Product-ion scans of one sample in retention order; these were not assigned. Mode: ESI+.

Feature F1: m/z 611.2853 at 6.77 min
109.0995 [9]
133.0877 [24]
143.1170 [11]
177.1139 [12]
225.0762 [11]
227.2018 [16]
265.1739 [13]
325.2784 [11]
435.2509 [9]
437.7703 [10]
444.2275 [12]
445.2831 [16]
488.2232 [11]
509.2737 [10]
511.1317 [12]
520.2323 [9]
551.2642 [9]
551.3265 [15]
566.1505 [9]
569.1470 [21]
593.2673 [13]
594.2740 [9]
605.3696 [9]
608.3735 [22]
608.6971 [10]
609.2676 [9]
609.3748 [29]
611.2852 [100]

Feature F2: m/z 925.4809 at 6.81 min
133.0883 [5]
173.1329 [7]
185.1326 [6]
199.1518 [5]
201.1665 [6]
254.1942 [4]
311.1746 [5]
507.3213 [4]
565.3503 [10]
625.3635 [13]
626.3778 [6]
683.4163 [7]
685.3951 [22]
743.4258 [5]
744.4380 [5]
745.4077 [11]
804.4259 [7]
805.4299 [11]
806.4355 [7]
865.4666 [14]
866.4330 [6]
921.4767 [11]
922.0167 [6]
922.4819 [4]
922.5281 [10]
923.5038 [57]
923.5823 [4]
925.4873 [100]

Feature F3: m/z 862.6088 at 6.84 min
89.0591 [5]
133.0858 [7]
255.2322 [100]
256.2351 [12]
845.5856 [5]
862.6115 [48]

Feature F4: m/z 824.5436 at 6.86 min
133.0871 [2]
255.2305 [4]
256.2369 [2]
257.2375 [1]
595.3305 [2]
820.5716 [2]
821.5157 [2]
822.4375 [2]
824.5419 [100]

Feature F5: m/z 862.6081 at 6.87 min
89.0603 [5]
133.0872 [6]
177.1122 [9]
221.1441 [6]
255.2319 [100]
256.2362 [28]
859.5107 [5]
862.6103 [56]

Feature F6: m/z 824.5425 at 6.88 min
255.2325 [4]
595.3253 [2]
643.3502 [2]
820.5862 [3]
821.4068 [1]
821.5838 [1]
822.0005 [2]
824.5435 [100]

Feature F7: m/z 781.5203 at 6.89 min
779.5140 [100]
781.5210 [11]

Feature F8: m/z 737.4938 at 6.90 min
735.4874 [100]
737.4927 [11]

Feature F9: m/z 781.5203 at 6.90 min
779.5138 [100]
781.5197 [11]

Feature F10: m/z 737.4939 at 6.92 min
735.4871 [100]
737.4952 [11]

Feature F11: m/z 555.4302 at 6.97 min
255.2319 [100]
256.2355 [17]
537.3999 [17]
538.4019 [5]
555.4305 [6]

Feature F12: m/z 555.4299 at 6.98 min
255.2319 [100]
256.2353 [17]
537.3992 [16]
538.4000 [6]
552.2713 [6]
553.2781 [5]
555.4297 [6]

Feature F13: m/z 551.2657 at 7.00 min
255.2327 [32]
256.2356 [2]
393.2112 [1]
407.1857 [2]
407.2197 [3]
408.2296 [2]
409.2375 [3]
421.2035 [5]
435.2175 [8]
436.2229 [3]
450.2466 [2]
451.2484 [3]
463.2135 [4]
464.2179 [1]
481.2660 [2]
508.2467 [2]
509.2549 [4]
510.2554 [1]
523.2674 [2]
537.3989 [6]
551.2659 [100]

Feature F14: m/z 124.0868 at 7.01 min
83.0623 [4]
124.0869 [100]

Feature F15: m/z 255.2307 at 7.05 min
83.0860 [7]
95.0846 [6]
96.0906 [5]
124.1201 [4]
133.0822 [4]
137.0968 [3]
137.1181 [5]
229.9501 [4]
251.9333 [4]
255.2336 [100]

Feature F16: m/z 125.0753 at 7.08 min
84.0430 [100]

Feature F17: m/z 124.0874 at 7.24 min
83.0615 [5]
124.0867 [100]

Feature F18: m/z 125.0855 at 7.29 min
83.0603 [100]

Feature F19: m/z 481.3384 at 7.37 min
81.0686 [4]
83.0501 [4]
89.0610 [34]
109.1027 [5]
121.1007 [5]
127.1509 [5]
128.0626 [4]
131.0735 [6]
133.0879 [30]
155.1004 [12]
177.1136 [21]
199.1336 [5]
200.0994 [5]
221.1342 [14]
239.2325 [5]
267.1635 [5]
268.7162 [6]
270.2480 [4]
283.2621 [100]
284.2681 [45]
415.2456 [7]
415.3453 [4]
449.6894 [6]
459.1058 [4]
461.3450 [5]
478.7213 [6]

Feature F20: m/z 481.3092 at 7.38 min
89.0612 [32]
133.0848 [30]
177.1127 [11]
199.1709 [4]
221.1405 [3]
239.2377 [7]
265.1651 [4]
283.2624 [75]
284.2672 [16]
285.2684 [4]
479.3295 [5]
481.3062 [100]

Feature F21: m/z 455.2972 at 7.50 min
97.1015 [4]
136.1209 [3]
151.0773 [4]
177.0911 [5]
184.9499 [6]
189.0922 [4]
193.1660 [5]
231.2093 [5]
283.2696 [7]
289.2520 [9]
313.2925 [4]
328.2142 [3]
333.2640 [4]
338.3069 [4]
342.2422 [4]
395.2183 [6]
414.2113 [6]
427.3394 [4]
452.3109 [4]
453.3141 [13]
453.3947 [5]
455.3006 [100]

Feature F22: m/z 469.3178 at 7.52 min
133.0979 [3]
146.0553 [4]
151.1562 [2]
155.0983 [2]
159.0888 [2]
177.1146 [2]
188.0687 [10]
190.1686 [2]
205.0959 [2]
260.1397 [1]
283.2625 [2]
307.3131 [2]
309.2743 [2]
312.1378 [3]
372.2412 [1]
398.9941 [2]
407.2934 [2]
411.2975 [2]
423.3304 [2]
449.2416 [1]
450.3422 [2]
455.2995 [2]
465.7375 [2]
466.5364 [12]
467.3440 [4]
467.4590 [3]
467.5393 [7]
469.3142 [100]

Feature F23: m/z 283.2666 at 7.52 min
85.1048 [6]
98.1089 [4]
101.0556 [5]
111.1156 [8]
135.1132 [5]
180.1828 [6]
185.0966 [7]
237.2190 [5]
243.2607 [5]
261.1652 [6]
264.2466 [7]
265.1748 [6]
283.2629 [100]

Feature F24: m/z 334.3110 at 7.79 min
81.0683 [4]
89.0572 [4]
97.0995 [5]
153.1134 [7]
162.0590 [6]
200.8552 [7]
228.2066 [3]
238.2250 [4]
240.2614 [5]
241.2691 [5]
246.0949 [4]
332.3271 [25]
334.3134 [100]

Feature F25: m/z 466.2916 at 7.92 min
81.0708 [96]
98.1109 [48]
109.0996 [56]
112.0808 [62]
125.0936 [44]
135.1169 [56]
139.1110 [48]
143.0840 [50]
191.1469 [42]
202.1600 [62]
215.1831 [52]
223.0663 [44]
226.0440 [48]
245.1926 [62]
279.1926 [50]
297.2843 [42]
312.2914 [35]
313.2839 [50]
328.1449 [50]
345.2708 [48]
364.2252 [69]
372.7082 [52]
405.2932 [79]
419.2968 [38]
463.3244 [63]
464.2641 [100]
464.3338 [90]
464.3812 [46]

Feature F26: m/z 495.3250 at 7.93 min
89.0596 [12]
124.0829 [2]
131.0625 [2]
133.0869 [15]
155.1040 [2]
177.1149 [13]
221.1362 [2]
267.2668 [5]
268.2727 [3]
311.2944 [53]
312.2989 [13]
353.2184 [2]
495.3236 [100]

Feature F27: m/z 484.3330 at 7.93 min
108.0846 [4]
109.1017 [6]
133.0848 [7]
166.0880 [7]
188.1060 [7]
221.1371 [5]
241.1324 [5]
243.1814 [4]
267.2714 [5]
293.2106 [4]
311.2172 [5]
311.2939 [100]
311.3379 [7]
312.3003 [26]
313.3029 [6]

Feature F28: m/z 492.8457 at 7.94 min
89.0603 [10]
95.0839 [5]
98.9868 [7]
99.1181 [6]
103.0423 [5]
131.0692 [5]
133.0883 [27]
164.0788 [5]
173.1486 [8]
177.1127 [16]
196.1214 [6]
249.2513 [11]
283.1754 [5]
290.2398 [5]
305.1356 [8]
307.1714 [6]
309.2160 [5]
309.7231 [5]
311.2594 [5]
311.2967 [100]
311.7475 [7]
312.3023 [30]
313.2641 [5]
407.6869 [6]
433.3145 [8]
475.3297 [5]
484.3237 [15]
490.0787 [7]

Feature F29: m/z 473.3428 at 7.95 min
81.0671 [6]
87.0420 [6]
89.0574 [45]
90.0623 [6]
99.1166 [5]
119.0831 [7]
124.1179 [6]
133.0851 [31]
171.9957 [6]
177.1116 [12]
217.8631 [7]
221.1369 [9]
266.1652 [5]
267.2639 [5]
283.0368 [6]
305.0914 [6]
307.1088 [5]
311.2947 [100]
312.2970 [56]
324.3338 [6]
340.2134 [5]
345.1599 [7]
351.1927 [5]
400.3036 [6]
406.3983 [5]
426.3474 [11]
433.3219 [5]
471.3241 [14]

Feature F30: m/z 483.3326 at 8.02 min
113.1353 [5]
133.0827 [9]
141.1673 [5]
207.0504 [4]
283.2503 [4]
313.2790 [8]
327.2644 [6]
359.7210 [5]
367.2073 [3]
427.3493 [4]
440.3636 [4]
480.5453 [7]
480.8054 [4]
481.3406 [7]
481.3797 [4]
481.5398 [5]
481.8289 [4]
483.3280 [100]

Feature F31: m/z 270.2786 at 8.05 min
110.0973 [94]
123.0399 [64]
145.1001 [81]
201.0900 [87]
230.1528 [58]
243.1216 [58]
268.2744 [100]

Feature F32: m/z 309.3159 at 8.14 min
83.0880 [63]
85.1040 [30]
95.0853 [39]
135.1137 [22]
184.1692 [15]
228.2330 [20]
239.2282 [36]
270.2717 [32]
290.8875 [21]
309.3114 [100]

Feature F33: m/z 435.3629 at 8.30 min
98.9847 [100]
116.9944 [7]
125.0930 [7]
126.0542 [4]
138.0872 [6]
147.0313 [6]
152.0635 [4]
179.0016 [5]
196.9704 [8]
267.0938 [5]
267.1711 [10]
333.1676 [4]
391.1914 [5]
394.8205 [6]
433.2925 [14]

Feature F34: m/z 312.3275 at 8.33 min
99.0759 [3]
126.1568 [4]
171.1379 [3]
175.1118 [5]
196.0932 [6]
218.2145 [5]
226.1067 [3]
235.1727 [4]
267.1335 [5]
268.2971 [3]
270.0902 [4]
278.8887 [5]
293.2159 [2]
310.2262 [7]
310.3094 [11]
312.3291 [100]

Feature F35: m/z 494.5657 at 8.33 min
85.1040 [4]
98.9844 [13]
100.1187 [4]
117.0923 [3]
125.1345 [2]
126.0554 [3]
205.0414 [4]
227.2016 [2]
233.1758 [3]
267.1747 [5]
282.2922 [3]
297.2442 [3]
317.1721 [3]
345.3225 [3]
349.2729 [6]
350.1651 [3]
377.3412 [3]
427.4050 [3]
433.3334 [8]
440.3431 [3]
442.2175 [3]
492.5528 [9]
494.5684 [100]

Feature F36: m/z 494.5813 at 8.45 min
98.9835 [100]
109.1052 [35]
177.0879 [28]
191.0750 [50]
207.1337 [31]
214.1540 [40]
223.1667 [36]
233.1956 [26]
235.2491 [28]
239.1552 [28]
284.8264 [32]
302.8277 [31]
317.3179 [35]
325.3205 [26]
356.2814 [31]
357.0434 [26]
399.1833 [37]
406.0332 [36]
433.3190 [49]
435.3566 [31]
491.3580 [28]
492.5471 [33]

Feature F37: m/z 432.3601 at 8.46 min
98.9841 [15]
135.0809 [10]
151.0768 [13]
152.0861 [14]
163.1109 [7]
164.0833 [30]
189.0900 [9]
190.0964 [7]
191.1069 [100]
192.1088 [8]
193.1188 [4]
203.1063 [6]
204.1094 [5]
414.3445 [5]
432.3593 [72]

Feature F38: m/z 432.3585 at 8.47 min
85.0998 [6]
98.9836 [42]
151.0785 [15]
152.0810 [23]
153.0899 [5]
163.0724 [4]
164.0842 [30]
165.0854 [6]
175.0729 [5]
176.0813 [4]
177.0915 [5]
189.0945 [12]
191.1082 [91]
192.1104 [11]
194.9954 [5]
203.1028 [4]
205.1235 [4]
267.1725 [5]
287.3590 [5]
313.3037 [4]
414.3537 [14]
415.3640 [6]
432.3624 [100]

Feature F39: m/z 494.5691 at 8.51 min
98.9850 [4]
133.0867 [8]
150.1378 [6]
171.1393 [5]
229.0454 [3]
229.1987 [3]
275.0344 [3]
307.1018 [2]
317.2997 [3]
349.2350 [2]
351.1085 [2]
375.2486 [3]
384.3044 [3]
435.3567 [3]
450.1801 [4]
479.3307 [4]
492.4199 [3]
492.5549 [4]
494.5647 [100]

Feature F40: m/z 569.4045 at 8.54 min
126.0597 [3]
137.1339 [4]
142.0761 [3]
144.0906 [4]
171.1166 [5]
174.1364 [3]
175.1485 [3]
183.1168 [6]
184.1778 [3]
185.1333 [3]
201.1608 [4]
211.1444 [7]
223.1435 [4]
242.2886 [3]
289.2395 [3]
297.2365 [3]
297.7740 [4]
299.2524 [3]
299.3082 [3]
312.3341 [3]
313.3033 [3]
476.3676 [3]
549.4329 [3]
562.1148 [3]
566.4062 [5]
567.3810 [5]
567.4166 [4]
569.4057 [100]

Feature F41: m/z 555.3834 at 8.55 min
81.0722 [4]
89.0614 [5]
106.0656 [4]
107.0852 [6]
111.1180 [6]
117.0935 [6]
119.0882 [8]
133.1017 [4]
147.1160 [7]
157.1017 [6]
159.0846 [4]
187.1500 [5]
190.8969 [4]
193.1598 [4]
206.1202 [4]
214.1686 [5]
267.1348 [6]
269.2293 [6]
311.3017 [6]
314.9367 [8]
371.0689 [4]
453.3959 [5]
508.3289 [5]
552.4254 [8]
552.4698 [5]
553.3652 [6]
553.4227 [5]
555.3909 [100]

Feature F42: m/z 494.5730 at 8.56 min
89.0648 [7]
90.0649 [4]
98.9841 [16]
111.1159 [4]
133.0868 [3]
135.1210 [5]
170.1924 [3]
189.9359 [5]
206.0346 [4]
210.1477 [5]
213.1444 [5]
229.0501 [4]
241.1595 [5]
255.2247 [4]
270.3169 [4]
271.3297 [5]
282.8182 [4]
317.3242 [8]
318.3199 [4]
373.2436 [4]
420.2628 [7]
436.3701 [4]
439.1739 [5]
439.2990 [3]
491.3074 [3]
491.4290 [4]
492.4896 [6]
494.5706 [100]

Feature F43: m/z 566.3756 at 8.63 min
80.0551 [7]
119.0823 [17]
123.1160 [11]
133.0634 [21]
133.0972 [11]
140.0691 [7]
157.1012 [8]
159.1177 [10]
185.1316 [7]
197.1318 [9]
225.1623 [10]
227.1987 [13]
235.1439 [11]
247.1512 [9]
282.2811 [10]
309.2790 [7]
310.3096 [21]
311.2211 [7]
311.3044 [21]
397.3377 [7]
445.1753 [8]
482.6748 [8]
545.5030 [7]
563.3746 [8]
564.3909 [15]
564.4464 [8]
564.4795 [9]
566.3773 [100]

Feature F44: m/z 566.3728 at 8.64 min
87.1225 [8]
95.0829 [7]
97.0952 [7]
116.0969 [9]
117.0882 [7]
123.1187 [8]
128.1057 [8]
133.0826 [7]
133.1004 [10]
141.0669 [10]
149.1217 [8]
201.0797 [7]
203.1381 [7]
227.2019 [36]
228.2035 [15]
229.1498 [9]
270.1662 [11]
278.1973 [7]
282.2792 [18]
283.2080 [7]
310.3106 [59]
349.2528 [9]
448.3139 [8]
477.4507 [10]
541.3806 [7]
563.3719 [16]
564.4007 [10]
566.3737 [100]

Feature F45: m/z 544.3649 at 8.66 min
89.0638 [6]
99.0841 [5]
122.1047 [6]
131.1081 [6]
151.0724 [5]
153.0881 [5]
159.1383 [4]
161.0705 [5]
185.1113 [6]
186.1201 [7]
195.0512 [5]
213.0937 [6]
227.1976 [10]
234.1798 [6]
244.1646 [5]
266.0482 [4]
349.2677 [6]
367.2734 [4]
399.2391 [6]
403.1469 [5]
421.3743 [4]
431.9780 [4]
496.8286 [4]
526.4719 [5]
541.4864 [5]
541.5427 [9]
542.4599 [11]
544.3599 [100]

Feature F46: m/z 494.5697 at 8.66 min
85.0634 [4]
98.9839 [11]
116.9895 [3]
125.1338 [3]
146.0259 [3]
155.1005 [3]
162.8983 [2]
166.0729 [4]
201.1320 [4]
254.2007 [3]
315.2007 [2]
334.1947 [2]
365.3217 [3]
491.6685 [3]
492.4438 [3]
492.5535 [5]
494.5643 [100]

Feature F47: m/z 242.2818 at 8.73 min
85.1034 [7]
109.1017 [7]
114.0378 [6]
128.1380 [8]
174.0651 [5]
181.1568 [7]
224.1170 [4]
242.2841 [100]

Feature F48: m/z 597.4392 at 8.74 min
79.0546 [1]
81.0322 [1]
86.0610 [1]
101.0955 [1]
117.0537 [3]
117.0941 [1]
171.1407 [1]
182.1322 [1]
186.7922 [2]
206.1374 [1]
215.1292 [1]
227.1998 [1]
233.1737 [1]
247.1754 [1]
255.2220 [1]
275.0963 [1]
291.2066 [1]
309.2050 [1]
356.2246 [1]
370.1753 [1]
417.3733 [1]
460.3036 [1]
594.2408 [1]
594.7350 [1]
595.0692 [1]
595.4592 [1]
595.4916 [1]
597.4351 [100]

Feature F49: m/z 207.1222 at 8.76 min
83.0640 [12]
124.0907 [13]
125.0746 [7]
148.0873 [10]
149.0694 [5]
150.0647 [11]
165.1129 [27]
166.0989 [25]
178.0987 [4]
188.0680 [4]
207.1231 [100]

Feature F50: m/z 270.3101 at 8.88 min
85.0983 [75]
120.0787 [100]
129.0258 [78]
149.0911 [78]
161.0813 [53]
189.1122 [56]
230.1379 [50]

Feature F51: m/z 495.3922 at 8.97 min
85.1024 [9]
90.0632 [11]
98.9840 [100]
116.9950 [11]
153.0055 [9]
189.1237 [9]
195.7806 [13]
210.0804 [9]
213.1462 [9]
242.2922 [9]
243.2886 [11]
256.2929 [16]
267.1703 [17]
306.1864 [9]
317.3240 [11]
322.1586 [8]
326.1016 [9]
336.2582 [7]
377.2941 [8]
413.3050 [6]
435.3642 [26]
436.3720 [12]
457.3288 [7]
457.3511 [9]
482.2542 [13]
492.2985 [18]
492.5447 [10]
493.3883 [8]

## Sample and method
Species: Homo sapiens
Acquired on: maXis impact HD
Method: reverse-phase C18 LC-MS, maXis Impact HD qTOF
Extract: 90% ethanol-water
Material: stool (fecal swab)
Data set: American Gut Phase 1 - Metabolomics
Keywords: human, stool, fecal, metabolome
